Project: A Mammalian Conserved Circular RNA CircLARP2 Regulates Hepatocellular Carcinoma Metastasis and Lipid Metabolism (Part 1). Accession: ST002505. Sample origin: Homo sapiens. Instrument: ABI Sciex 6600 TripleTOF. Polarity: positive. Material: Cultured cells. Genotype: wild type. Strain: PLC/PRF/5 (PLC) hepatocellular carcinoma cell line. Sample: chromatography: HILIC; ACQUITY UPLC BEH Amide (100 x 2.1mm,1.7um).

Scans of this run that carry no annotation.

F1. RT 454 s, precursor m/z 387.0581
m/e        I(rel)
184.0721   100
114.0610   80
272.1648   60
272.1810   60
175.1127   40
191.0403   20
307.0267   20

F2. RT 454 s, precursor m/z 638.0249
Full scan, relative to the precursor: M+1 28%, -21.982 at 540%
m/e        I(rel)
426.9882   100
216.0156   37
212.0376   6
234.0113   6
329.0029   6
132.0809   5
234.0371   5
296.9514   5
296.9684   5
506.9413   5
114.0700   3
136.0394   3
136.0590   3
200.9248   3
313.9697   3
313.9896   3
314.9664   3
329.0335   3
383.9814   3

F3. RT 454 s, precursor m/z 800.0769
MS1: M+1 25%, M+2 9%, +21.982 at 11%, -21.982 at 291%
m/e        I(rel)
427.0027   100
638.0233   48
589.0527   29
589.0289   23
396.0921   22
234.0263   13
132.0712   10
154.0563   10
378.0484   10
619.9935   10
216.0094   7
216.0238   7
378.0594   7
378.0703   7
378.0867   7
506.9539   7
800.0765   7
212.0336   3
212.0602   3
314.9539   3
347.0344   3
506.9666   3

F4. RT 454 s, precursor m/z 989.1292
m/e        I(rel)
423.0743   100
616.0529   30
212.0356   29
585.1338   18
827.0825   16
585.1100   14
343.1163   9
585.1576   8
778.1137   6
405.0666   5
810.0042   5
114.0640   3
132.0761   3
325.1071   3
374.0672   3
374.0971   3
747.1364   3
809.0447   3

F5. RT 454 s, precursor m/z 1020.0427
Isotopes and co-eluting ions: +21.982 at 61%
m/e        I(rel)
616.0389   100
212.0397   47
423.0628   19
616.1087   19
423.0945   9
598.0085   9
950.1461   9
1020.0543  9

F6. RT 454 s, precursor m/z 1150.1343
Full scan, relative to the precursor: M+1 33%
m/e        I(rel)
808.9847   100
809.0367   100
729.0295   9
971.0599   9
1150.1188  9

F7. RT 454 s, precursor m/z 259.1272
m/e        I(rel)
84.0803    100
104.1041   100
105.1073   100
60.0806    67
86.0959    67
98.9786    67
105.1131   67
124.9936   67
184.0683   67
87.0910    33
92.0579    33
120.0738   33
125.9948   33
166.0652   33
185.0782   33

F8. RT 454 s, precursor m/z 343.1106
m/e        I(rel)
132.0728   100
90.0533    25
72.0819    3
44.0503    2

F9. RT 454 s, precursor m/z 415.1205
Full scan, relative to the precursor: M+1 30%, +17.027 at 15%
m/e        I(rel)
212.0417   100
138.0545   15
186.0717   15
204.0943   15
114.0655   12
123.0515   12
204.0823   12
90.0519    8
90.0600    8
132.0841   8
136.0607   8
144.0607   8
168.0667   8
194.0353   8
115.0808   4
119.0857   4
126.0453   4
126.0626   4
132.0648   4
194.0137   4
247.1177   4
265.0920   4

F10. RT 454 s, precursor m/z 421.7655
m/e        I(rel)
97.0282    100
227.0623   4
176.9940   4
113.0323   2

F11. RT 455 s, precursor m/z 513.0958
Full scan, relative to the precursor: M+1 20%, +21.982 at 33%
m/e        I(rel)
212.0417   100
114.0685   8
90.0519    4
194.0274   4
216.0218   4
231.0521   4
129.1037   2
168.0594   2
186.0736   2
194.0196   2
195.0172   2
204.0723   2
204.0843   2
231.0286   2
259.0817   2

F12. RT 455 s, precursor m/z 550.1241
m/e        I(rel)
177.0276   100
421.0852   49
421.1025   45
231.0414   39
243.0458   25
271.0208   19
475.1033   19
136.0394   14
245.0610   14
475.0727   14
211.0607   9
212.0458   9
235.0055   9
275.0167   9
306.0721   9
322.0712   9
346.0613   9
421.1169   9
108.0376   5
120.0615   5
127.0633   5
130.0427   5

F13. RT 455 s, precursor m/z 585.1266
m/e        I(rel)
97.0282    100
212.0417   94
406.0061   41
405.0185   33
98.0330    32
274.9678   16
292.9814   14
132.0761   11
308.0321   10
228.0629   8
275.9847   8
307.0291   8
210.0615   6
228.0735   6
114.0670   5
176.9996   5
293.9732   5
307.0144   5
209.0668   3
227.0666   3
290.0208   3
292.0153   3

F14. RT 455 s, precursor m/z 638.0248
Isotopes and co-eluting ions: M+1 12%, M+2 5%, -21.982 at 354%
m/e        I(rel)
426.9824   100
216.0135   20
234.0263   12
136.0476   6
212.0438   4
329.0309   4
347.0161   4
132.0761   3
200.9348   3
249.0411   3
296.9514   3
506.9444   3

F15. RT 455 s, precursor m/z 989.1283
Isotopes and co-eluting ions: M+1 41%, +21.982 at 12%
m/e        I(rel)
423.0888   100
212.0417   53
616.0355   29
827.0906   18
827.0704   17
585.1338   16
343.1137   10
132.0712   8
343.1033   8
343.1319   8
810.0162   8
989.1186   8
132.0858   5
325.0945   5
374.0835   5
405.0524   5
405.0722   5
585.0896   5
827.1472   5
374.1079   3
374.1243   3
405.1005   3

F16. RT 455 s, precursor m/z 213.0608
m/e        I(rel)
44.0484    100
123.9808   81
45.0520    72
122.9954   68
115.0703   68
91.0575    66
90.0533    35
124.9873   27
43.0294    13
88.0562    13
116.0552   7
114.0640   6
80.9733    6
87.0543    5
97.9996    4
87.0740    4
44.0167    3
104.9849   3
105.9663   3
44.0279    3

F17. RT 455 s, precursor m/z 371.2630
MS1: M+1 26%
m/e        I(rel)
197.1620   100
84.0790    16
91.0589    11
243.1663   11
115.0642   5
183.1486   5
211.1322   5
225.1480   5
298.2169   5

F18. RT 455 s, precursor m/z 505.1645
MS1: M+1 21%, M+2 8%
m/e        I(rel)
132.0728   100
90.0560    16
212.0418   6
136.0476   4

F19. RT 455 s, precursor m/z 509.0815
m/e        I(rel)
212.0377   100
298.0567   100
132.0696   33
206.1250   33

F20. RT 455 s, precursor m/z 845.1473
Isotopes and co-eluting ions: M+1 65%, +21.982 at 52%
m/e        I(rel)
423.0715   100
212.0377   19
634.0931   19
634.1321   19
845.1396   13
212.0479   6
277.1392   6
405.0440   6
616.1227   6
634.1639   6

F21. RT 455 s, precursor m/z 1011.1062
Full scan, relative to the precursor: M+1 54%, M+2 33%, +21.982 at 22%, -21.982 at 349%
m/e        I(rel)
800.0527   100
638.0199   81
638.0447   64
607.1185   38
849.0577   38
396.0865   26
558.0739   26
589.0358   26
638.0803   26
849.0332   26
1011.1026  26
423.0802   13
426.9854   13
588.9915   13
620.0145   13
620.0355   13
769.1555   13
831.0519   13
845.4706   13

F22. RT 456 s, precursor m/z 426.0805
m/e        I(rel)
212.0418   100
136.0607   31
97.0296    15
215.0522   15
114.0655   12
213.0436   12
214.0457   12
90.0586    9
132.0728   9
194.0196   6
194.0431   6
195.0054   6
215.0377   6
215.0645   6
91.0522    3
93.0556    3
97.0213    3
115.0733   3
117.0686   3
119.0290   3
123.9745   3
167.0336   3

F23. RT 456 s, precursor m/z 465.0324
m/e        I(rel)
114.0655   100
212.0397   67
351.9681   67
129.0974   33
136.0476   33
333.9843   33
366.9697   33

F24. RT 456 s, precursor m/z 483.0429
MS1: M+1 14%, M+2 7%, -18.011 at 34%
m/e        I(rel)
114.0670   100
212.0459   77
253.9952   74
272.0118   67
132.0728   38
136.0623   31
333.9740   23
351.9601   23
290.0208   15
90.0506    8
90.0586    8
112.0470   8
126.0532   8
132.0906   8
136.0492   8
177.0276   8
194.0177   8
194.0353   8
226.0027   8
288.0523   8
298.0592   8
306.0352   8

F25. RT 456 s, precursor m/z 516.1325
m/e        I(rel)
212.0418   100
180.0846   22
181.0854   21
181.0986   14
114.0670   8
90.0560    5
213.0497   5
136.0656   3
194.0255   3
195.0133   3

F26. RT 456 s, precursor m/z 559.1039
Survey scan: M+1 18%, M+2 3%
m/e        I(rel)
348.0667   100
136.0558   53
180.0827   10

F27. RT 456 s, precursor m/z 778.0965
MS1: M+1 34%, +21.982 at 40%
m/e        I(rel)
212.0438   100
616.0460   9
616.0146   5
114.0640   3
374.0944   3
374.1270   3

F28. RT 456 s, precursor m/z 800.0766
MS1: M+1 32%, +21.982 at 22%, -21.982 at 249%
m/e        I(rel)
426.9941   100
638.0518   49
396.0698   25
589.0392   25
589.0153   15
620.0181   15
637.9808   15
132.0680   10
154.0651   10
212.0356   10
212.0520   10
216.0177   10
378.0567   10
378.0786   10
506.9508   10
589.0836   10
114.0685   5
136.0427   5
154.0529   5
234.0135   5
313.9747   5
425.6565   5

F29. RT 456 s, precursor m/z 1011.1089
m/e        I(rel)
638.0199   100
800.0687   81
800.1203   49
849.0332   36
849.0823   36
426.9912   27
589.0324   18
589.0836   18
849.0045   18
849.1069   18
216.0094   9
396.0642   9
396.0922   9
427.0028   9
558.0406   9
558.0771   9
589.0085   9
619.9761   9
717.9362   9
769.0932   9
782.0386   9
831.0519   9

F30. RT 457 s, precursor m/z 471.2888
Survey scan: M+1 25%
m/e        I(rel)
72.0819    100
471.2855   63
164.0270   37
162.0282   22
164.0108   15
231.0371   15
237.0326   15
342.0629   15
396.0586   15
70.0609    7
129.0670   7
136.0623   7
166.0380   7
177.0258   7
179.0357   7
195.9976   7
212.0438   7
227.0941   7
233.0278   7
237.0023   7
238.0289   7
239.0207   7

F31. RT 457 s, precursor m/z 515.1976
m/e        I(rel)
180.0845   100
212.0479   3

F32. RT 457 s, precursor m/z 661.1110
m/e        I(rel)
539.0610   100
123.0547   67
136.0623   67
234.0844   40
247.1001   40
348.0928   40
415.0429   40
428.0429   40
449.9703   40
539.0936   40
123.0625   27
348.0483   27
348.0771   27
412.0481   27
441.0782   27
448.9604   27
97.0241    13
180.0751   13
219.0768   13
234.0952   13
250.0867   13
315.1535   13

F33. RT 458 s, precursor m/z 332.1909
m/e        I(rel)
136.0623   100
123.0547   52
97.0283    19
116.0688   10
203.1499   10
231.9715   10
231.9865   10
78.0352    6
212.0397   6
216.0280   6
46.0640    3
70.0621    3
80.0440    3
90.0506    3
96.0438    3
106.0227   3
114.0610   3
118.9232   3
119.0321   3
124.0856   3
125.0690   3
130.0539   3

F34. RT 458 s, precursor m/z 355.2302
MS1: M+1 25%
m/e        I(rel)
84.0764    100
136.0705   39
136.0558   26
177.0239   26
235.0077   26
58.0621    13
58.0675    13
112.0499   13
130.0507   13
131.0478   13
131.9937   13
177.0407   13
250.0911   13
266.9944   13

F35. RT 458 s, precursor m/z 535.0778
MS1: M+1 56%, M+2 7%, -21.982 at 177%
m/e        I(rel)
226.0661   100
324.0515   47
216.0135   22
136.0410   17
234.0242   14
437.1412   10
112.0425   7
216.0342   7
306.0451   7
112.0499   3
120.9639   3
129.1021   3
212.0479   3
306.0180   3
437.1236   3
437.1706   3
518.2834   3

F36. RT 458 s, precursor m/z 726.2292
m/e        I(rel)
180.0940   100
515.2009   18
70.0633    9
324.0540   9
515.1689   9

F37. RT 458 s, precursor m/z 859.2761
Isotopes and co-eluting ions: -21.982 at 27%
m/e        I(rel)
859.2798   100
568.1743   27
535.0652   5
810.0884   5
827.1473   5
856.6332   5

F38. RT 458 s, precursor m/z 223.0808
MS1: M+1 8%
m/e        I(rel)
112.0485   100
88.0246    32
95.0233    12
134.0260   9
56.0476    6
68.0131    6
70.0633    6
84.0417    6
69.0472    3
98.9786    3
109.0346   3
191.0092   3
207.0359   3

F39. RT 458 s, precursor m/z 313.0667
m/e        I(rel)
86.0242    100
156.0248   100

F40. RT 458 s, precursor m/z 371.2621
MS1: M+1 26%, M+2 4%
m/e        I(rel)
197.1620   100
84.0764    11
129.0590   8
183.1467   8
225.1712   8
243.1641   8
243.1773   8
70.0598    4
101.0542   4
111.0437   4
130.0844   4
136.0541   4
161.1191   4
183.1581   4
211.1363   4
229.1486   4
243.1860   4
281.0596   4

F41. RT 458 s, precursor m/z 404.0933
m/e        I(rel)
162.0730   100
126.0611   10
144.0692   10
60.0414    7
70.0645    7
72.0497    7
127.0412   7
72.0402    3
84.0378    3
85.0287    3
96.0425    3
110.0685   3
126.0500   3
144.0523   3
192.0828   3
243.0239   3
251.1567   3

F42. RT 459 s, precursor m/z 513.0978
m/e        I(rel)
212.0479   100
114.0640   7
90.0506    5
204.0783   5

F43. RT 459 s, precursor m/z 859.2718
m/e        I(rel)
568.1844   100
136.0738   14
212.0356   14
349.1844   14

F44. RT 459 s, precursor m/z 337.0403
m/e        I(rel)
257.0635   100
257.0748   100
337.0420   100
70.0585    50
97.0213    50
102.0909   50
114.0640   50
125.0753   50
157.0497   50
182.0794   50
192.9679   50

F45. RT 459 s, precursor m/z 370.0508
m/e        I(rel)
136.0623   100
214.1237   75
97.0268    50
158.0427   50
220.0804   50
254.0981   50
70.0609    25
119.0060   25
120.9592   25
171.0033   25
202.0737   25
220.0929   25
249.0454   25
250.0866   25

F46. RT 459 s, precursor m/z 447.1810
m/e        I(rel)
290.1404   100
175.1108   53
216.0114   53
70.0633    35
112.0871   35
136.0508   35
290.1620   35
112.0469   18
156.0739   18
158.0410   18
158.0816   18
175.1312   18
196.0605   18
218.0152   18
273.1114   18
274.9957   18
298.0493   18
310.0824   18
341.0214   18
429.2182   18

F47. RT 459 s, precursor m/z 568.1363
m/e        I(rel)
177.0238   100
421.0995   49
421.0707   35
231.0520   20
475.0940   20
550.1184   20
550.1514   20
70.0621    13
84.0481    13
101.0712   13
211.0667   13
212.1072   13
243.0325   13
243.0501   13
245.0499   13
271.0022   13
306.0671   13
346.0429   13
475.0787   13
114.0535   7
136.0328   7
211.0177   7

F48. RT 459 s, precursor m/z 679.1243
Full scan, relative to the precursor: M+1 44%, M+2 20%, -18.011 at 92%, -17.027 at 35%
m/e        I(rel)
348.0639   100
540.0563   65
500.0453   44
428.0254   36
539.0510   36
136.0557   27
500.0264   27
662.1238   27
235.0765   18
539.0706   18
557.0848   18
662.0804   18
126.0626   9
234.0908   9
332.0660   9
335.9645   9
466.0377   9
540.0825   9
557.0649   9
662.0624   9
662.1528   9

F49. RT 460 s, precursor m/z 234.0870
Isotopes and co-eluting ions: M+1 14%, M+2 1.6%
m/e        I(rel)
123.0531   100
56.0487    9
84.0429    9
80.0465    6
106.0255   5
83.0385    4
136.0492   4
78.0314    4

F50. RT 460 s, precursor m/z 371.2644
m/e        I(rel)
197.1541   100
84.0777    27
243.1706   20
225.1669   14
97.0241    7
110.0729   7
120.9592   7
129.0494   7
134.0227   7
136.0639   7
144.1130   7
171.9915   7
225.1416   7

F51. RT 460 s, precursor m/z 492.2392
m/e        I(rel)
492.2390   100
272.1369   20
372.1914   15
255.1026   9
289.1646   9
372.2131   9
474.2582   9
126.0531   6
175.1108   6
204.0802   6
475.1890   6
70.0597    3
112.0901   3
216.1394   3
238.0917   3
255.1251   3
355.1492   3
355.1704   3
457.1917   3
457.2187   3
474.2184   3
475.2411   3

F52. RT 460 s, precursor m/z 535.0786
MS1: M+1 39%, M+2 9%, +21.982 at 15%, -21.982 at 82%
m/e        I(rel)
216.0134   100
324.0437   73
226.0703   61
136.0508   24
234.0284   10
306.0277   10
306.0450   10
120.9623   7
437.1528   7
112.0454   3
132.0712   3
212.0437   3
288.0331   3
332.1505   3
403.9897   3
492.2390   3

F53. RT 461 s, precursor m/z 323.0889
m/e        I(rel)
105.0036   100
177.0146   80
84.0507    60
177.0258   60
73.0299    40
126.0579   40
84.0816    20
98.0581    20
126.0453   20
130.0251   20
130.0427   20
138.0529   20
148.0431   20
252.1443   20

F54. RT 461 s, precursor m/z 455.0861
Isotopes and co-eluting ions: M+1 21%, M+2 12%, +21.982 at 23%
m/e        I(rel)
130.0475   100
177.0202   75
179.9809   75
223.0235   75
235.0358   75
326.0530   75
380.0595   75
160.0009   50
170.0419   50
179.9677   50
204.0443   50
211.0199   50
231.0415   50
235.0099   50
265.0303   50
277.0363   50
277.0527   50
70.0598    25
148.0021   25
183.9978   25
205.0149   25
211.0281   25

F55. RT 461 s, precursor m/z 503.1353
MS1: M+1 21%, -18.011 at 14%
m/e        I(rel)
503.1361   100
259.0841   27
383.1037   27
501.5771   13

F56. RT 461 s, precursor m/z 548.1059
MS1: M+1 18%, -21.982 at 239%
m/e        I(rel)
419.0779   100
275.0029   50
337.0242   50
362.0387   50
362.0575   50
419.0434   50
275.0122   25
337.0603   25
345.2046   25
377.0465   25
428.2001   25
491.0710   25
530.2040   25

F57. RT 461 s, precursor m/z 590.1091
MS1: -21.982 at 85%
m/e        I(rel)
152.0537   100
590.1108   68
444.0375   36
572.1069   24
572.1271   14
426.9826   10
428.0082   10
461.0611   10
461.0883   10
572.0935   10
169.0958   5
248.0775   5
420.8922   5
427.0029   5
427.9763   5
431.7521   5
443.0431   5
443.0667   5
461.1124   5
528.1029   5
572.0700   5

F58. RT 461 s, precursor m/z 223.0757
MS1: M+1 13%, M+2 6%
m/e        I(rel)
88.0233    100
112.0529   48
134.0277   19
70.0633    6
56.0476    4
60.0589    4
95.0179    4
100.0735   4
207.0359   4
67.0258    2
68.0536    2
84.0404    2
86.0946    2
90.0387    2
190.9918   2

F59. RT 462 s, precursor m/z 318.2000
m/e        I(rel)
102.0526   100
130.0779   100
84.0777    67
130.0876   67
273.1672   67
283.1602   67
70.0656    33
85.0326    33
86.0946    33
95.0521    33
98.0594    33
110.0715   33
112.0842   33
115.0853   33
129.0590   33
146.9764   33
156.0669   33
189.1204   33
189.1474   33
189.1590   33
195.1232   33
196.0842   33

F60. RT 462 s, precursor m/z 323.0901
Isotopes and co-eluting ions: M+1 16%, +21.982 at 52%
m/e        I(rel)
105.0036   100
177.0276   53
84.0442    35
138.0579   35
73.0299    18
126.0484   18
130.0427   18
172.1021   18
260.0530   18
